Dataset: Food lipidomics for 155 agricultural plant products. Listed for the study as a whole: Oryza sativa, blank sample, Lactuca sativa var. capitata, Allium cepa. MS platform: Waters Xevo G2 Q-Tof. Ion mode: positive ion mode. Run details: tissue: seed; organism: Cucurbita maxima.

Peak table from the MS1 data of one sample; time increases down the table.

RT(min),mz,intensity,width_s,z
1.98,697.456,2.1e3,3,-
1.98,144.980,1.1e3,6,-
1.98,205.083,5.6e2,7,-
1.98,134.119,3.9e2,7,-
1.98,428.360,3.9e2,6,-
1.98,127.112,3.8e2,9,-
1.98,445.371,3.7e2,5,-
1.98,405.266,2.8e2,3,-
1.99,698.445,1.4e3,4,-
1.99,144.987,9.2e2,7,-
1.99,130.049,5.0e2,7,-
1.99,333.247,3.5e2,3,-
1.99,167.087,3.4e2,2,-
2.00,311.256,7.1e2,3,-
2.00,114.092,6.1e2,13,-
2.00,157.086,4.7e2,7,-
2.00,229.199,3.7e2,4,-
2.00,151.094,3.5e2,5,-
2.00,526.417,2.7e2,7,-
2.00,193.156,6.3e2,4,-
2.00,199.179,5.7e2,6,-
2.00,279.235,4.1e2,7,-
2.00,107.070,3.9e2,26,-
2.00,346.276,2.0e2,6,-
2.01,522.354,1.8e3,4,1
2.01,620.423,8.3e2,4,-
2.01,269.247,6.7e2,10,-
2.01,305.250,5.7e2,6,-
2.01,560.411,5.4e2,4,-
2.01,187.134,4.2e2,2,-
2.01,428.337,3.2e2,11,-
2.01,287.225,3.1e2,3,-
2.01,121.043,2.1e2,4,-
2.02,637.459,1.9e3,5,1
2.02,275.160,1.1e3,3,-
2.02,289.275,5.6e2,6,-
2.02,254.246,5.4e2,6,-
2.02,409.335,2.7e2,4,-
2.02,392.277,2.5e2,9,-
2.03,688.483,5.7e2,5,1
2.03,346.331,5.6e2,4,-
2.03,156.110,3.4e2,7,-
2.03,217.107,2.9e2,6,-
2.03,292.277,2.1e2,3,-
2.04,275.256,1.8e3,3,1
2.04,188.958,1.7e3,91,-
2.04,353.262,4.4e2,6,-
2.04,424.355,2.7e2,5,-
2.04,237.186,2.5e2,5,-
2.04,394.357,2.1e2,5,-
2.05,275.259,1.6e3,8,-
2.05,121.121,8.7e2,4,-
2.05,350.319,2.8e2,8,-
2.05,252.185,2.5e2,4,-
2.06,171.149,1.7e3,43,-
2.06,309.224,4.3e2,11,-
2.06,195.121,4.1e2,24,-
2.06,151.101,2.9e2,11,-
2.06,161.055,2.6e2,5,-
2.06,177.056,2.4e2,12,-
2.07,251.186,9.7e2,14,-
2.07,241.205,6.7e2,7,-
2.07,311.164,5.1e2,3,-
2.07,134.113,4.3e2,7,-
2.07,330.296,3.2e2,4,-
2.07,229.198,3.1e2,3,-
2.07,250.179,2.7e2,3,-
2.07,213.185,2.6e2,4,-
2.08,321.239,1.8e3,4,-
2.08,289.271,7.5e2,7,-
2.08,370.292,6.1e2,5,-
2.08,242.213,4.3e2,4,-
2.08,300.266,3.9e2,2,-
2.08,407.280,3.7e2,10,-
2.08,690.514,3.1e2,3,-
2.08,422.289,3.0e2,13,-
2.08,163.140,2.8e2,5,-
2.08,102.094,2.5e2,7,-
2.09,281.245,2.3e3,3,-
2.09,263.240,1.2e3,5,-
2.09,279.159,9.7e2,7,-
2.09,251.193,5.6e2,9,-
2.09,341.311,4.3e2,4,-
2.09,185.154,2.8e2,7,-
2.09,326.305,2.3e2,3,-
2.09,525.465,1.1e3,4,-
2.09,267.145,1.1e3,16,-
2.09,235.174,6.4e2,9,-
2.09,319.288,6.1e2,3,-
2.09,282.253,5.2e2,3,-
2.09,226.177,2.9e2,7,-
2.09,182.189,2.6e2,10,-
2.11,144.984,1.3e3,8,-
2.11,258.119,3.1e2,9,-
2.11,187.127,2.8e2,3,-
2.12,336.327,1.9e3,6,-
2.12,312.362,1.7e3,5,-
2.12,135.103,5.9e2,7,-
2.12,341.302,5.7e2,5,-
2.12,117.094,5.2e2,13,-
2.12,392.296,3.3e2,9,-
2.12,164.957,2.6e2,5,-
2.14,285.222,2.0e3,5,-
2.14,139.050,1.6e3,12,-
2.14,337.330,7.9e2,4,-
2.14,237.168,5.1e2,8,-
2.14,118.070,3.4e2,5,-
2.14,463.135,2.4e2,7,-
2.16,256.238,7.6e2,6,-
2.16,686.321,5.5e2,7,-
2.17,184.077,6.4e2,4,-
2.17,590.381,5.9e2,6,-
2.17,235.182,3.5e2,6,-
2.20,134.117,5.7e2,5,-
2.20,116.072,2.6e2,15,-
2.22,352.322,2.6e3,6,-
2.22,311.164,1.8e3,5,-
2.22,267.150,1.2e3,17,-
2.22,291.191,6.4e2,14,-
2.22,353.321,5.7e2,6,-
2.22,433.292,4.0e2,10,-
2.22,183.104,3.5e2,8,-
2.22,466.380,2.5e2,6,-
2.23,365.269,2.2e3,6,-
2.23,692.530,3.5e2,8,-
2.23,155.107,3.1e2,17,-
2.23,156.113,3.1e2,4,-
2.24,425.365,9.3e2,6,-
2.24,405.347,6.3e2,4,-
2.24,121.040,3.9e2,10,-
2.24,305.253,3.0e2,8,-
2.24,163.136,2.6e2,6,-
2.24,123.054,2.2e2,14,-
2.26,179.070,1.9e3,9,1
2.26,277.252,1.8e3,4,-
2.26,119.089,1.1e3,9,-
2.26,199.167,9.7e2,11,-
2.26,330.301,8.0e2,5,-
2.26,283.265,5.6e2,9,-
2.26,197.154,5.2e2,4,-
2.26,157.083,3.2e2,16,-
2.26,177.059,3.0e2,5,-
2.28,335.255,2.4e3,6,-
2.28,378.273,2.2e3,5,-
2.28,199.171,8.6e2,8,-
2.28,608.424,7.2e2,4,-
2.28,291.196,5.7e2,6,-
2.28,167.089,3.0e2,6,-
2.29,393.241,2.0e3,7,1
2.29,361.293,1.7e3,4,-
2.29,190.955,1.4e3,8,-
2.29,690.484,5.7e2,5,-
2.29,712.488,3.0e2,8,-
2.29,207.163,2.8e2,5,-
2.30,420.322,1.8e3,6,-
2.30,351.237,4.1e2,6,-
2.30,309.234,3.6e2,5,-
2.30,568.379,3.5e2,5,-
2.30,731.550,2.3e2,4,-
2.31,144.983,1.0e3,31,-
2.31,316.282,5.5e2,11,-
2.31,335.226,4.2e2,5,-
2.32,725.459,1.0e3,4,-
2.32,650.445,5.3e2,4,-
2.32,389.264,4.6e2,21,-
2.32,405.262,3.0e2,6,-
2.33,256.264,2.5e3,3,-
2.33,425.341,1.8e3,3,-
2.33,156.076,4.9e2,8,-
2.33,427.355,3.6e2,6,-
2.33,237.168,2.2e2,5,-
2.33,443.354,4.2e2,4,-
2.33,182.189,3.1e2,4,-
2.33,384.345,2.7e2,3,-
2.33,427.365,2.5e2,5,-
2.34,300.289,2.6e3,4,-
2.34,281.250,6.4e2,7,-
2.34,711.455,2.6e2,4,-
2.34,716.552,2.6e2,4,-
2.35,589.243,9.0e2,3,-
2.35,591.261,5.5e2,4,-
2.35,227.192,5.3e2,4,-
2.35,688.504,5.2e2,3,-
2.35,312.362,4.8e2,3,-
2.35,193.145,4.5e2,19,-
2.35,504.317,3.3e2,10,-
2.35,257.269,3.2e2,5,-
2.35,103.112,2.6e2,13,-
2.36,200.170,6.2e2,5,-
2.36,280.274,3.4e2,6,-
2.36,444.361,2.3e2,5,-
2.37,459.347,7.6e2,2,-
2.37,441.339,5.9e2,4,-
2.37,177.053,5.6e2,4,-
2.37,289.272,5.2e2,5,-
2.37,293.179,4.7e2,3,-
2.37,311.175,4.0e2,3,-
2.37,121.122,3.9e2,18,-
2.37,427.303,2.6e2,5,-
2.37,229.204,2.4e2,7,-
2.38,171.149,2.1e3,9,-
2.38,226.184,6.7e2,8,-
2.38,239.150,3.7e2,4,-
2.38,401.310,3.7e2,2,-
2.38,442.331,3.2e2,3,-
2.38,141.129,3.1e2,4,-
2.39,664.458,1.3e3,5,-
2.39,139.050,2.0e3,8,-
2.39,443.344,4.7e2,3,-
2.39,418.328,4.1e2,2,-
2.39,258.115,3.9e2,5,-
2.39,111.093,3.0e2,3,-
2.39,217.105,3.0e2,3,-
2.40,291.196,4.2e2,6,-
2.40,315.260,3.6e2,9,-
2.41,179.071,8.7e2,10,-
2.41,461.358,4.2e2,7,-
2.41,420.334,3.2e2,10,-
2.41,135.100,3.1e2,11,-
2.42,351.248,2.9e2,6,-
2.45,188.958,1.9e3,16,-
2.45,267.141,1.5e3,10,1
2.45,313.269,4.8e2,4,-
2.45,139.041,3.9e2,7,-
2.46,149.931,2.6e3,9,-
2.46,170.129,2.0e3,25,-
2.46,296.261,1.4e3,6,1
2.46,385.128,8.0e2,4,-
2.46,205.086,5.9e2,4,-
2.46,683.449,4.4e2,4,-
2.46,710.459,2.2e2,5,-
2.47,146.981,5.2e2,22,-
2.47,712.494,4.3e2,7,-
2.47,405.357,3.5e2,6,-
2.47,714.480,2.9e2,6,-
2.47,317.182,2.6e2,4,-
2.48,690.506,5.0e2,9,-
2.48,156.074,4.2e2,4,-
2.48,185.150,3.4e2,3,-
2.48,311.171,3.2e2,6,-
2.48,408.365,3.1e2,3,-
2.49,424.366,3.9e2,5,-
2.49,618.428,3.5e2,4,-
2.49,271.272,1.0e3,3,-
2.49,336.328,9.0e2,4,-
2.49,235.175,8.3e2,4,-
2.49,151.092,3.6e2,6,-
2.49,433.298,3.6e2,11,-
2.49,291.193,2.6e2,7,-
2.50,560.410,2.4e3,3,-
2.50,193.145,5.5e2,8,-
2.50,392.283,5.4e2,6,-
2.50,710.471,3.9e2,9,-
2.50,305.251,3.6e2,3,-
2.50,200.168,3.6e2,4,-
2.50,315.249,3.5e2,3,-
2.51,188.962,1.1e3,8,-
2.51,328.997,9.2e2,4,-
2.51,293.176,3.9e2,5,-
2.51,690.518,3.9e2,10,-
2.51,111.093,3.0e2,8,-
2.51,211.170,3.0e2,8,-
2.51,111.116,2.6e2,11,-
2.51,102.092,2.1e2,2,-
2.52,316.280,5.6e2,8,-
2.52,601.439,4.2e2,8,-
2.52,185.118,3.6e2,5,-
2.52,101.060,2.0e2,5,-
2.53,311.160,7.9e2,7,-
2.53,116.072,4.3e2,13,-
2.53,391.345,3.8e2,4,-
2.54,151.097,6.1e2,14,-
2.54,460.366,5.7e2,5,-
2.54,182.192,2.7e2,9,-
2.55,353.268,2.2e3,5,-
2.55,349.273,1.4e3,4,-
2.55,171.132,7.8e2,5,-
2.55,283.265,6.2e2,5,-
2.55,195.122,4.1e2,5,-
2.55,130.049,2.5e2,9,-
2.56,376.319,6.9e2,7,-
2.56,313.274,6.6e2,7,-
2.56,103.114,5.8e2,4,-
2.56,117.090,5.5e2,12,-
2.56,121.124,4.6e2,15,-
2.56,369.237,4.4e2,5,-
2.56,187.129,4.0e2,7,-
2.56,107.071,3.8e2,10,-
2.56,348.315,2.6e2,4,-
2.56,445.356,2.4e2,5,-
2.56,319.296,2.3e2,4,-
2.58,336.324,2.4e3,4,-
2.58,688.481,1.0e3,5,-
2.58,444.357,4.9e2,3,-
2.58,710.476,3.6e2,5,-
2.58,380.333,2.6e2,6,-
2.58,219.172,2.0e2,4,-
2.59,251.180,1.1e3,7,-
2.59,212.202,4.8e2,4,-
2.59,689.494,1.0e3,4,-
2.59,149.026,9.6e2,7,-
2.59,251.185,8.3e2,30,-
2.59,429.328,6.9e2,5,-
2.59,600.424,4.7e2,9,-
2.59,595.413,4.7e2,2,-
2.59,602.425,4.4e2,7,-
2.59,157.085,3.5e2,8,-
2.59,198.164,2.9e2,7,-
2.60,271.272,1.3e3,6,-
2.60,303.290,9.5e2,4,-
2.60,567.384,3.9e2,8,-
2.60,205.090,3.7e2,6,-
2.60,315.258,3.4e2,3,-
2.60,265.258,3.2e2,8,-
2.60,141.091,2.0e2,4,-
2.61,121.120,1.0e3,3,-
2.61,305.251,5.1e2,2,-
2.61,102.093,3.2e2,9,-
2.61,207.156,3.0e2,13,-
2.62,357.297,1.3e3,9,-
2.62,271.276,1.0e3,13,-
2.62,147.938,9.6e2,6,-
2.62,594.416,6.0e2,5,-
2.62,167.082,4.2e2,6,-
2.62,151.102,3.8e2,5,-
2.62,265.246,3.6e2,6,-
2.62,363.318,3.4e2,7,-
2.63,135.103,1.0e3,9,-
2.63,139.053,8.8e2,7,-
2.63,235.157,4.3e2,4,-
2.63,342.326,3.8e2,4,-
2.63,311.164,2.8e2,11,-
2.64,171.148,1.3e3,17,-
2.64,235.174,4.4e2,6,-
2.66,690.512,5.6e2,6,-
2.66,695.450,5.5e2,6,-
2.66,374.324,5.4e2,5,-
2.66,167.088,3.5e2,9,-
2.66,710.484,3.3e2,3,-
2.67,380.286,5.5e2,4,-
2.67,712.500,5.2e2,9,-
2.67,689.497,4.4e2,5,-
2.67,156.113,3.1e2,7,-
2.67,227.203,2.1e2,7,-
2.69,193.147,9.1e2,5,-
2.69,121.127,7.1e2,6,-
2.69,602.441,4.6e2,9,-
2.69,177.052,2.7e2,8,-
2.70,207.166,2.6e2,4,-
2.70,283.264,1.7e3,4,-
2.70,869.527,6.9e2,3,-
2.70,163.130,4.7e2,18,-
2.70,272.277,2.4e2,4,-
2.72,446.340,2.2e3,5,-
2.72,267.144,1.7e3,12,-
2.72,412.334,1.6e3,4,-
2.72,241.202,9.6e2,19,-
2.72,392.287,4.9e2,3,-
2.72,187.130,4.0e2,11,-
2.73,281.216,1.6e3,5,-
2.73,428.331,6.4e2,4,-
2.73,311.290,2.3e2,18,-
2.75,188.957,2.2e3,22,-
2.75,710.440,7.8e2,6,-
2.75,689.473,7.5e2,6,-
2.75,271.266,4.5e2,11,-
2.75,256.230,4.4e2,8,-
2.75,385.352,3.7e2,5,-
2.75,419.306,2.6e2,9,-
2.75,310.234,2.3e2,12,-
2.77,173.132,2.3e3,4,-
2.77,406.356,2.2e3,6,-
2.77,445.381,2.0e3,4,-
2.77,742.507,1.9e3,4,-
2.77,211.171,1.8e3,6,-
2.77,244.190,1.5e3,5,-
2.77,688.491,7.8e2,17,-
2.77,601.424,7.0e2,14,-
2.77,182.191,2.7e2,9,-
2.81,681.442,1.9e3,7,-
2.81,338.340,1.5e3,15,-
2.81,683.353,1.2e3,7,-
2.81,193.151,1.0e3,11,-
2.81,816.565,9.1e2,9,-
2.81,706.426,8.8e2,8,-
2.81,195.121,5.7e2,11,-
2.81,432.283,4.7e2,8,-
2.81,151.097,4.2e2,11,-
2.82,229.194,6.8e2,9,-
2.82,111.095,4.3e2,8,-
2.83,384.344,1.6e3,9,-
2.83,443.388,5.7e2,20,-
2.83,425.369,3.5e2,4,-
2.87,449.338,6.8e2,5,-
2.87,317.304,4.3e2,10,-
2.87,198.160,3.4e2,15,-
2.88,384.351,2.0e3,11,-
2.88,690.501,1.1e3,6,1
2.88,144.982,9.7e2,13,-
2.88,426.360,5.5e2,9,-
